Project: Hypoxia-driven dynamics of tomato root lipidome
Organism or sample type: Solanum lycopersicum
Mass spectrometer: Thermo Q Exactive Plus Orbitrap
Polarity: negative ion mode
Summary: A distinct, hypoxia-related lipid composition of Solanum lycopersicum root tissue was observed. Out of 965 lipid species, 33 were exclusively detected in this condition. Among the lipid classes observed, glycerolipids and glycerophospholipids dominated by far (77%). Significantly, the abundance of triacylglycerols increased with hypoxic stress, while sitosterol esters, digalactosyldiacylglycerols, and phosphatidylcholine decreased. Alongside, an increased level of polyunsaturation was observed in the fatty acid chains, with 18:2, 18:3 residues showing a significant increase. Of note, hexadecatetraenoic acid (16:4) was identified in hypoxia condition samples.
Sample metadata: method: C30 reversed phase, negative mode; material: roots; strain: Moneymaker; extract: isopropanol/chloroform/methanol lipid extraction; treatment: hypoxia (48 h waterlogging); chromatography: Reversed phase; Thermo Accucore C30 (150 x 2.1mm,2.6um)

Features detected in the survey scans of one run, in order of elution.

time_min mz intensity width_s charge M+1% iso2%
5.58 100.945 7.1e4 24 - - -
5.58 183.897 6.4e4 25 - - -
5.58 112.998 6.0e4 44 - - -
5.60 340.236 1.7e5 25 - - -
5.60 248.960 1.6e5 25 - - -
5.60 134.926 1.3e5 45 - - -
5.60 190.888 1.2e5 22 - - -
5.60 294.950 9.8e4 24 - - -
5.60 536.139 8.4e4 22 - - -
5.60 408.161 7.9e4 10 - - -
5.60 530.934 6.8e4 16 - - -
5.60 532.931 6.4e4 24 - - -
5.60 494.976 6.4e4 21 - - -
5.63 313.239 2.3e5 28 1 23 -
5.63 112.981 1.2e5 19 - - -
5.63 591.262 1.2e5 22 - - -
5.63 112.944 8.3e4 12 - - -
5.71 386.140 2.1e5 9 1 27 -
5.71 163.921 6.1e4 21 - - -
5.73 131.914 3.6e5 68 - - -
5.73 249.978 1.7e5 66 - - -
5.73 115.923 1.5e5 46 - - -
5.73 904.582 9.1e4 8 - - -
5.73 903.578 7.3e4 23 - - -
5.76 144.979 7.2e4 25 - - -
5.78 144.917 1.1e5 32 - - -
5.78 144.928 9.3e4 17 - - -
5.81 113.023 1.4e5 23 - - -
5.81 158.969 8.8e4 15 - - -
5.83 115.878 1.1e5 35 - - -
5.83 116.886 6.4e4 108 - - -
5.86 144.865 7.7e4 16 - - -
5.91 101.932 6.1e5 7 - - -
5.91 173.925 2.7e5 54 - - -
5.91 144.928 9.8e4 33 - - -
5.93 304.899 2.4e5 57 - - -
5.93 179.892 6.0e4 54 - - -
5.96 299.259 9.5e4 25 1 31 -
5.98 457.318 7.1e4 32 1 31 -
6.01 244.849 1.3e5 57 - - -
6.01 448.156 6.9e4 28 - - -
6.01 371.886 6.1e4 47 - - -
6.02 115.924 1.6e5 69 - - -
6.05 301.904 1.2e5 57 - - -
6.05 144.980 6.7e4 28 - - -
6.07 287.904 7.8e4 48 1 31 -
6.10 144.928 1.0e5 33 - - -
6.10 665.358 8.8e4 9 1 47 -
6.10 343.249 6.8e4 27 - - -
6.13 112.945 7.0e4 39 - - -
6.13 201.849 7.0e4 48 - - -
6.15 100.925 4.8e5 15 - - -
6.15 415.882 8.0e4 51 - - -
6.17 113.023 1.3e5 18 - - -
6.17 116.924 1.1e5 27 - - -
6.17 419.876 6.8e4 43 - - -
6.20 552.331 7.9e4 18 1 31 -
6.23 100.925 5.4e5 8 - - -
6.23 130.928 3.9e5 30 - - -
6.23 146.930 1.2e5 61 - - -
6.23 158.983 7.5e4 15 - - -
6.25 299.776 8.0e4 45 - - -
6.30 438.172 1.7e5 18 1 29 -
6.33 471.333 1.2e5 25 1 37 -
6.33 393.174 9.9e4 20 - - -
6.35 112.981 9.7e4 14 - - -
6.38 257.909 1.9e5 56 - - -
6.38 418.876 1.8e5 54 - - -
6.38 193.931 6.5e4 53 - - -
6.40 159.065 1.4e5 158 - - -
6.43 115.915 1.5e5 30 - - -
6.43 144.916 1.1e5 55 - - -
6.43 213.918 9.5e4 48 - - -
6.45 197.856 1.3e5 57 - - -
6.45 144.865 7.5e4 36 - - -
6.45 401.881 6.1e4 51 - - -
6.48 100.925 5.3e5 16 - - -
6.48 417.876 4.4e5 59 - - -
6.48 299.259 1.3e5 25 1 26 -
6.48 305.897 7.6e4 39 - - -
6.50 144.918 1.1e5 15 - - -
6.50 116.924 1.1e5 35 - - -
6.56 211.079 2.5e5 10 - - -
6.61 121.028 2.9e5 185 - - -
6.61 158.967 2.4e5 11 - - -
6.61 248.960 1.8e5 38 - - -
6.61 159.041 1.7e5 19 - - -
6.61 115.879 1.0e5 13 - - -
6.64 134.921 2.2e5 13 - - -
6.64 314.861 9.3e4 10 - - -
6.64 384.263 6.7e4 26 - - -
6.69 115.915 1.5e5 61 - - -
6.69 468.143 7.3e4 21 - - -
6.72 501.314 2.8e5 16 1 38 -
6.72 158.967 2.6e5 19 - - -
6.72 402.161 1.4e5 21 1 42 -
6.72 112.980 1.3e5 22 - - -
6.72 512.985 5.9e4 21 - - -
6.74 471.312 9.9e4 14 - - -
6.74 150.888 7.2e4 22 - - -
